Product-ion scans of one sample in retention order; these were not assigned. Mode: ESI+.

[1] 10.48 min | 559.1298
559.133: 100
557.394: 30
556.411: 24
557.453: 18
557.338: 15
225.060: 10
539.446: 8
539.384: 7
317.211: 7
219.175: 7
357.076: 7
557.509: 7
356.064: 7
506.731: 7
556.364: 6
521.431: 6
371.114: 6
376.334: 5
417.373: 5
167.107: 5
223.051: 5
253.126: 5
257.160: 5
319.262: 5
403.254: 5
150.117: 5
372.104: 5
529.359: 5

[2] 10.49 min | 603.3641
603.367: 100
339.221: 15
601.435: 9
357.234: 9
601.401: 9
600.498: 7
600.424: 5
600.457: 5
548.513: 5
135.117: 5
334.237: 4
184.075: 4
432.327: 4
405.374: 4
358.240: 3
543.332: 3
565.515: 3
585.486: 3
145.904: 3
283.227: 3
104.105: 3
585.452: 3
293.264: 3
311.125: 3
335.212: 3
588.467: 3
339.152: 3
402.228: 3

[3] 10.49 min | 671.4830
671.484: 100
669.433: 19
669.471: 14
197.133: 4
393.252: 4
668.444: 4
392.249: 4
184.100: 4
651.424: 4
653.463: 3
592.700: 3
217.130: 3
163.115: 3
489.785: 3
668.530: 3
668.258: 3
295.239: 3
422.222: 3
560.467: 3
669.572: 3
403.244: 3
285.117: 2
147.081: 2
238.075: 2
518.284: 2
593.028: 2
102.077: 2
211.123: 2

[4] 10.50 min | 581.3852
563.377: 100
562.487: 73
578.411: 70
579.413: 63
564.378: 59
279.230: 57
561.491: 41
104.105: 36
184.068: 36
277.155: 35
133.085: 32
579.343: 31
397.369: 30
219.211: 29
137.132: 26
391.358: 26
109.110: 24
221.082: 24
579.483: 24
193.052: 24
135.116: 23
117.072: 23
224.061: 23
560.390: 23
560.472: 23
283.217: 22
514.379: 21
125.010: 21

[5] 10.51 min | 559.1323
559.131: 100
557.459: 37
557.381: 23
556.421: 9
556.455: 8
540.465: 8
173.094: 8
145.099: 8
283.246: 6
373.104: 6
95.086: 6
321.245: 6
524.361: 6
126.023: 6
119.087: 5
181.160: 5
557.284: 5
225.040: 5
346.288: 5
197.086: 5
443.368: 5
125.063: 5
247.167: 4
251.193: 4
265.206: 4
541.470: 4
399.372: 4
309.189: 4

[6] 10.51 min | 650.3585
650.359: 100
647.447: 24
647.490: 20
213.126: 19
631.496: 19
468.303: 14
279.041: 11
389.344: 10
467.804: 9
648.477: 9
186.085: 9
353.240: 9
578.342: 8
263.244: 7
187.111: 7
279.229: 7
351.262: 7
252.131: 7
232.114: 6
265.281: 6
391.360: 6
182.797: 6
299.132: 6
463.454: 6
510.480: 6
404.085: 6
415.367: 6
572.494: 6

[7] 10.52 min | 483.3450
483.344: 100
481.364: 7
203.069: 1
139.080: 1
480.349: 1
480.303: 1
481.287: 1
462.558: 1
165.091: 1

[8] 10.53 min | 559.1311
559.130: 100
557.392: 20
557.459: 18
540.479: 15
557.351: 13
556.395: 13
541.479: 12
95.084: 7
226.045: 7
556.496: 6
81.072: 6
542.491: 6
175.151: 6
223.066: 6
279.229: 6
348.307: 5
556.246: 5
556.307: 5
175.073: 5
199.078: 4
541.545: 4
216.763: 4
259.256: 4
261.191: 4
173.130: 4
237.117: 4
260.107: 4
277.177: 4

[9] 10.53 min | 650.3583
650.360: 100
647.473: 31
631.506: 15
647.364: 14
213.124: 13
351.253: 11
648.484: 10
366.138: 10
510.490: 10
186.075: 9
315.199: 8
632.497: 8
468.797: 8
169.093: 8
648.392: 8
467.784: 7
282.285: 7
391.360: 7
647.582: 7
648.537: 7
349.178: 6
245.087: 6
365.101: 6
636.510: 6
391.993: 6
629.508: 6
144.071: 6
361.096: 6

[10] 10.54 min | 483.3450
483.345: 100
481.364: 4
481.323: 3
243.174: 1
133.109: 1
314.286: 1
470.777: 1
392.794: 1
480.355: 1
203.067: 1
239.245: 1
480.324: 1

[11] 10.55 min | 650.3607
650.362: 100
647.455: 65
647.497: 46
648.488: 44
569.328: 37
510.475: 36
186.074: 33
279.232: 33
467.796: 29
648.447: 25
213.126: 22
300.230: 22
126.055: 21
353.268: 19
631.489: 18
643.488: 18
365.101: 17
511.485: 17
144.065: 16
356.348: 16
273.023: 16
302.055: 16
411.329: 15
201.009: 15
237.023: 15
431.146: 15
154.081: 14
261.024: 14

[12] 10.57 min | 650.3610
650.357: 100
647.486: 60
647.440: 23
510.484: 21
648.465: 17
631.493: 16
213.125: 15
633.528: 14
149.094: 13
575.939: 12
122.115: 11
148.043: 11
647.403: 10
346.242: 9
481.287: 9
105.074: 9
155.095: 9
172.129: 9
219.018: 9
271.291: 9
576.388: 9
349.253: 9
373.232: 9
201.009: 9
535.437: 9
636.538: 9
452.221: 8
648.352: 8

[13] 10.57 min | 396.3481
132.099: 100
396.344: 72
86.096: 57
378.294: 34
394.312: 28
378.343: 20
314.130: 16
99.083: 12
380.155: 12
358.317: 12
121.105: 12
123.112: 11
376.259: 11
377.128: 11
217.194: 10
379.337: 10
378.801: 9
313.182: 9
363.292: 8
375.305: 8
327.233: 7
350.341: 6
331.261: 6
114.093: 5

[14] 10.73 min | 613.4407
613.447: 100
611.435: 24
335.215: 8
597.423: 7
318.163: 7
334.067: 6
610.417: 6
223.103: 5
343.199: 5
611.305: 5
305.120: 5
426.382: 5
175.151: 5
188.110: 5
229.988: 5
308.202: 5
328.296: 4
521.445: 4
96.091: 4
105.038: 4
256.272: 4
297.205: 4
495.284: 4
596.480: 4
127.035: 4
388.317: 4
609.866: 4
236.138: 4

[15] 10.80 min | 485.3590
485.360: 100
483.344: 28
483.288: 12
467.354: 8
203.069: 7
469.374: 5
232.112: 3
482.389: 3
102.985: 3
476.748: 3
313.248: 3
175.132: 2
412.328: 2
149.132: 2
482.241: 2
235.093: 2
269.118: 2
288.086: 2
147.119: 2
271.254: 2
399.234: 2
477.235: 2
162.018: 2
313.285: 2
442.336: 2
483.445: 2
188.041: 2
188.073: 2

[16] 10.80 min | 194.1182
194.119: 100
135.045: 36
183.129: 14
152.121: 7

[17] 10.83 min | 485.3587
485.359: 100
483.345: 15
483.286: 8
203.068: 6
85.028: 6
467.337: 4
482.368: 4
468.348: 3
442.354: 2
483.427: 2
476.319: 2
293.216: 2
471.384: 2
95.087: 2
119.085: 2
375.217: 2
275.157: 1
464.291: 1
147.120: 1
207.180: 1
106.064: 1
208.165: 1
464.419: 1
243.179: 1
152.041: 1
321.196: 1
134.105: 1
305.282: 1

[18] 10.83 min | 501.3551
501.358: 100
499.374: 32
483.344: 23
305.285: 9
471.093: 8
498.397: 7
439.349: 6
163.152: 6
499.294: 6
498.470: 6
172.125: 6
498.361: 6
203.184: 5
175.075: 5
148.107: 5
177.106: 5
205.162: 5
484.376: 5
464.289: 4
264.028: 4
176.105: 4
188.991: 4
194.987: 4
212.016: 4
499.445: 4
219.180: 4
330.938: 4
132.095: 4

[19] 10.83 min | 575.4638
573.442: 100
575.467: 97
557.467: 87
559.470: 52
279.232: 48
558.448: 40
391.357: 39
572.438: 35
461.365: 27
352.261: 25
137.131: 23
280.248: 23
131.084: 22
109.100: 21
375.246: 20
107.087: 20
265.218: 19
277.227: 18
121.104: 17
555.426: 17
261.220: 17
135.121: 16
184.077: 16
293.244: 16
475.379: 16
463.364: 15
321.280: 15
444.315: 15

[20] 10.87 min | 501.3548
501.356: 100
499.365: 16
499.337: 12
483.334: 11
484.348: 10
468.356: 7
175.072: 6
457.380: 5
481.336: 5
452.392: 4
482.425: 4
277.200: 4
283.134: 4
176.106: 4
179.108: 4
191.070: 4
207.179: 4
232.181: 4
463.361: 4
193.101: 3
219.061: 3
186.076: 3
195.992: 3
253.199: 3
107.049: 3
450.335: 3
123.083: 3
203.150: 3

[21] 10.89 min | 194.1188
194.119: 100
135.043: 15
149.135: 8
113.941: 6
121.022: 5

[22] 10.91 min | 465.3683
465.370: 100
445.367: 14
165.093: 10
384.796: 7
157.067: 5
201.167: 5
265.258: 5
463.336: 5
75.031: 5
160.126: 5
157.100: 5
158.068: 5
240.207: 5
381.317: 5
166.097: 4
428.394: 4
167.072: 4
183.039: 4
231.140: 4
85.065: 4
211.148: 4
427.376: 4
444.381: 4
135.091: 4
213.223: 4
288.128: 3
313.284: 3
155.089: 3

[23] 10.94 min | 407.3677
407.366: 100
187.150: 11
189.161: 9
163.145: 9
135.117: 9
149.134: 8
201.164: 8
243.216: 7
212.775: 6
215.184: 6
283.248: 6
385.051: 6
405.330: 6
109.105: 6
221.155: 6
196.065: 5
385.807: 5
230.193: 5
163.073: 5
121.078: 5
83.084: 4
175.149: 4
237.186: 4
345.227: 4
387.324: 4
164.125: 4
177.165: 4
216.159: 4

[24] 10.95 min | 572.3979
197.080: 100
557.461: 44
279.236: 35
537.355: 23
235.095: 22
555.363: 22
570.416: 18
569.511: 18
238.118: 17
81.068: 17
569.404: 17
198.080: 16
95.084: 16
187.154: 15
125.099: 14
570.475: 12
205.121: 12
389.346: 12
443.316: 12
558.452: 12
225.107: 12
570.360: 12
123.119: 11
516.335: 11
569.605: 11
182.058: 11
191.109: 11
161.134: 10

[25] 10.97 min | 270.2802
270.282: 100
141.022: 4

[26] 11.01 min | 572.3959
197.084: 100
572.400: 71
557.460: 63
569.423: 60
570.420: 44
555.381: 41
569.518: 37
570.523: 37
569.568: 33
279.234: 30
223.169: 25
81.071: 23
558.476: 21
569.379: 21
359.300: 18
556.436: 18
569.344: 18
195.134: 18
83.085: 18
483.370: 18
125.095: 17
149.136: 17
555.430: 17
263.152: 16
139.120: 16
446.366: 15
110.105: 15
337.240: 15

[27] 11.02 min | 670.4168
86.096: 100
591.342: 46
668.532: 42
585.297: 35
403.256: 31
118.091: 28
427.735: 28
652.515: 26
667.491: 26
581.451: 25
592.842: 24
485.273: 23
357.197: 23
647.877: 23
484.274: 22
496.357: 22
499.277: 22
525.504: 21
256.148: 21
656.495: 20
667.422: 20
369.275: 19
668.391: 19
294.235: 18
326.243: 18
415.192: 18
120.067: 17
535.803: 17

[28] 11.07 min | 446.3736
428.365: 100
165.092: 84
427.359: 36
429.371: 21
446.376: 20
164.084: 13
205.122: 11
430.372: 6
204.111: 6
177.166: 5
203.105: 5
137.097: 5
220.136: 4
123.115: 4
166.094: 3
361.275: 3
232.215: 3
405.387: 3
147.116: 3
289.222: 3
444.362: 3
166.983: 3
219.147: 3
409.254: 3
444.436: 3
149.129: 3
165.051: 3
388.250: 3

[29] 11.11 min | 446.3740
428.364: 100
165.092: 60
427.356: 39
446.375: 25
429.373: 23
164.084: 21
205.126: 13
191.104: 6
166.092: 5
430.379: 5
95.085: 4
179.106: 4
160.092: 3
83.088: 3
189.088: 3
177.099: 3
444.329: 3
204.093: 3
219.138: 3
231.131: 2
109.101: 2
192.110: 2
206.125: 2
136.122: 2
137.097: 2
171.116: 2
199.117: 2
301.215: 2

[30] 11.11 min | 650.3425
647.479: 100
366.140: 83
647.413: 57
650.337: 57
648.488: 54
186.078: 43
633.495: 40
144.063: 36
648.388: 33
236.994: 31
648.534: 23
204.089: 22
279.000: 22
243.210: 20
261.220: 20
95.086: 19
280.015: 19
151.115: 18
279.236: 18
630.474: 17
210.083: 17
171.127: 17
411.231: 17
335.121: 16
145.107: 16
525.468: 16
200.020: 15
355.266: 15

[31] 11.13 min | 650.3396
647.481: 100
186.075: 76
647.435: 68
648.481: 59
264.267: 51
138.056: 49
366.138: 49
265.272: 41
629.515: 33
144.063: 31
237.999: 31
126.056: 30
254.244: 29
134.104: 28
597.212: 27
557.449: 26
634.507: 26
520.522: 25
647.365: 24
168.065: 23
279.233: 23
283.019: 23
355.208: 23
288.243: 22
541.458: 22
557.483: 22
133.105: 22
571.492: 21

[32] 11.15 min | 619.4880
619.493: 100
616.464: 16
617.468: 16
264.271: 8
252.267: 6
204.088: 6
617.324: 5
518.485: 5
617.414: 4
602.513: 3
601.479: 3
306.196: 3
616.395: 3
279.231: 3
615.464: 3
616.558: 3
316.202: 3
339.250: 3
307.256: 3
617.564: 3
147.121: 2
233.761: 2
602.414: 2
356.300: 2
519.418: 2
477.976: 2
506.421: 2
402.157: 2

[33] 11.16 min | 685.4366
685.438: 100
683.530: 15
611.357: 12
404.198: 11
683.475: 10
355.266: 8
214.124: 8
683.410: 7
89.058: 7
600.480: 7
81.070: 6
131.072: 6
371.098: 6
650.392: 5
171.123: 5
356.264: 5
618.344: 5
178.132: 5
391.279: 5
193.121: 5
140.082: 5
162.125: 5
261.105: 5
585.498: 5
133.085: 4
434.253: 4
612.336: 4
629.197: 4

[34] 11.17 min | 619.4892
619.489: 100
617.474: 57
616.462: 34
616.423: 10
264.263: 9
124.124: 4
138.056: 4
601.416: 4
581.495: 4
279.224: 4
583.506: 4
601.473: 4
452.368: 4
599.468: 3
249.178: 3
366.137: 3
609.433: 3
153.161: 3
121.102: 3
337.238: 3
416.363: 3
282.282: 3
560.835: 3
141.070: 3
266.272: 3
533.375: 3
602.474: 3
610.359: 3

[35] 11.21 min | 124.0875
124.088: 100
124.039: 19
123.091: 17

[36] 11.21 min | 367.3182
367.321: 100
365.304: 17
124.092: 3
364.944: 2
350.729: 2
351.256: 2
193.195: 2
364.805: 2
83.085: 2
305.239: 2
204.062: 2
341.227: 2
365.197: 2
187.081: 2
365.242: 2
121.104: 1
323.223: 1
193.160: 1
355.061: 1
360.257: 1
350.332: 1

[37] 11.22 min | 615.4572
615.457: 100
613.448: 48
335.219: 15
612.449: 8
186.080: 8
599.454: 7
613.511: 7
601.496: 7
185.135: 6
597.454: 6
323.201: 6
279.244: 6
598.480: 5
120.081: 5
279.229: 5
221.131: 5
165.061: 5
173.132: 5
249.246: 4
497.488: 4
609.423: 4
113.100: 4
520.495: 4
98.108: 4
264.282: 4
310.154: 4
595.432: 4
613.330: 4

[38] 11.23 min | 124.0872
124.087: 100
109.051: 3

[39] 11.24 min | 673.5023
671.482: 100
673.499: 81
393.261: 6
657.502: 6
321.170: 6
335.186: 4
670.509: 4
670.461: 4
671.213: 4
86.096: 3
303.230: 3
591.856: 3
407.156: 3
671.576: 3
166.133: 3
229.155: 3
349.821: 3
183.119: 2
392.246: 2
612.434: 2
478.796: 2
354.248: 2
463.112: 2
654.472: 2
282.085: 2
339.117: 2
291.093: 2
526.499: 2

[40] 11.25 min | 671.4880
671.486: 100
669.502: 16
669.459: 12
669.432: 11
668.513: 10
669.564: 6
657.519: 5
195.109: 5
668.438: 5
156.037: 5
321.291: 4
237.110: 4
277.212: 4
86.097: 4
392.235: 4
453.496: 4
571.394: 4
668.386: 4
317.205: 3
440.314: 3
654.528: 3
669.312: 3
383.912: 3
658.509: 3
653.525: 3
557.449: 3
171.073: 3
187.067: 3

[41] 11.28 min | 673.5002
671.484: 100
673.497: 94
657.501: 7
670.433: 7
670.496: 7
581.462: 6
653.472: 6
355.262: 6
335.181: 4
141.092: 4
671.599: 4
287.752: 4
318.221: 4
317.216: 4
356.267: 4
373.296: 3
386.840: 3
455.223: 3
633.384: 3
655.476: 3
194.116: 3
657.539: 3
380.190: 3
635.524: 3
655.108: 3
187.017: 3
204.100: 3
209.063: 3

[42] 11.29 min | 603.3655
603.365: 100
600.467: 12
601.455: 8
600.396: 2
601.388: 2
585.480: 1
601.340: 1
517.331: 1
599.461: 1
559.368: 1
123.117: 1
391.373: 1
584.474: 1
398.874: 1
583.375: 1
599.405: 1
279.229: 1
582.474: 1
600.539: 1
231.181: 1
441.399: 1
583.402: 1
112.121: 1
486.361: 1
583.468: 1
595.458: 1
191.034: 1
199.091: 1

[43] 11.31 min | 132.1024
86.096: 100
132.100: 58
121.964: 8

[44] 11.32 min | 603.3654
603.368: 100
600.464: 24
601.469: 14
601.386: 9
585.484: 3
599.471: 2
586.491: 2
471.364: 2
81.070: 2
352.238: 1
416.320: 1
587.479: 1
589.479: 1
583.474: 1
582.481: 1
391.361: 1
248.169: 1
555.344: 1
589.503: 1
601.324: 1
129.055: 1
584.488: 1
137.128: 1
309.192: 1
135.116: 1
549.291: 1
588.036: 1
243.216: 1

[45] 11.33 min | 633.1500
633.148: 100
630.472: 12
631.482: 8
631.451: 7
355.067: 6
629.462: 6
631.391: 5
97.104: 4
138.099: 4
223.063: 4
373.099: 4
372.109: 4
335.151: 3
523.448: 3
348.248: 3
515.481: 3
630.373: 3
285.011: 3
243.826: 3
349.266: 3
513.463: 3
631.316: 3
447.377: 3
249.173: 3
307.099: 3
375.095: 3
315.245: 3
417.379: 3

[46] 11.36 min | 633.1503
633.150: 100
631.489: 6
631.447: 3
630.474: 3
373.101: 2
630.431: 2
447.122: 2
223.062: 2
299.066: 2
631.391: 2
335.158: 1
357.072: 1
307.263: 1
629.454: 1
371.101: 1
372.102: 1
279.229: 1
149.100: 1
226.049: 1
355.063: 1
374.101: 1
286.007: 1
225.059: 1
594.511: 1
101.070: 1
479.055: 1
356.072: 1
279.043: 1

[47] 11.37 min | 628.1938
371.100: 100
355.071: 91
223.066: 70
225.044: 60
625.493: 36
372.106: 33
281.051: 30
299.063: 28
373.073: 24
357.080: 22
286.010: 20
226.046: 19
297.089: 18
359.032: 17
285.003: 17
373.111: 17
445.126: 16
227.044: 16
300.057: 14
626.422: 13
626.491: 12
267.003: 12
374.100: 12
512.425: 12
562.501: 11
356.073: 11
443.398: 11
167.054: 11

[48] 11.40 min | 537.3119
537.311: 100
535.365: 19
138.056: 17
517.477: 13
282.279: 11
518.480: 11
534.375: 9
126.058: 8
144.066: 8
109.066: 8
173.095: 8
234.090: 7
205.089: 7
519.394: 7
204.087: 6
483.344: 6
430.244: 6
534.462: 6
535.312: 6
175.133: 5
264.264: 5
273.159: 5
226.099: 5
241.195: 5
534.339: 5
535.259: 5
165.087: 5
168.106: 5

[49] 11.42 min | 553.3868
275.161: 100
553.388: 76
276.170: 27
551.431: 15
277.142: 10
201.094: 10
517.461: 9
550.429: 8
551.505: 8
266.083: 8
461.274: 8
551.378: 7
197.146: 7
550.363: 7
261.148: 7
326.200: 6
533.453: 6
317.216: 6
223.066: 6
328.276: 6
187.080: 5
537.503: 5
81.069: 5
550.276: 5
109.065: 5
172.099: 5
189.088: 5
177.162: 5

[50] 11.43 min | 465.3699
465.369: 100
463.354: 14
463.397: 4
463.313: 4
293.152: 2
308.277: 2
165.088: 2
199.130: 1
149.095: 1
173.128: 1
308.343: 1
361.310: 1
456.285: 1
461.289: 1
321.297: 1
445.371: 1
133.098: 1
187.142: 1
188.067: 1
237.110: 1
462.394: 1
191.181: 1
444.369: 1
436.736: 1
138.134: 1
291.116: 1
177.170: 1
273.188: 1

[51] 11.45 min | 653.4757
653.477: 100
651.497: 22
651.422: 13
374.244: 13
650.452: 13
376.256: 10
355.262: 10
650.486: 9
356.269: 9
375.244: 8
617.493: 7
636.528: 7
638.485: 6
236.990: 6
366.149: 6
377.268: 5
156.039: 5
632.328: 5
649.531: 5
235.169: 5
635.517: 5
322.227: 4
620.506: 4
190.090: 4
248.170: 4
238.009: 4
458.249: 4
537.388: 4

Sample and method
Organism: Mus musculus
Acquired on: maXis
Preparation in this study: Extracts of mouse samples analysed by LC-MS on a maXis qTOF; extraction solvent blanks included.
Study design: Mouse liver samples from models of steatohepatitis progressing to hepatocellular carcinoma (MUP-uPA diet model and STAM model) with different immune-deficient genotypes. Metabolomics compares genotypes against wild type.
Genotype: Cd8a knockout
Model: STAM
Study: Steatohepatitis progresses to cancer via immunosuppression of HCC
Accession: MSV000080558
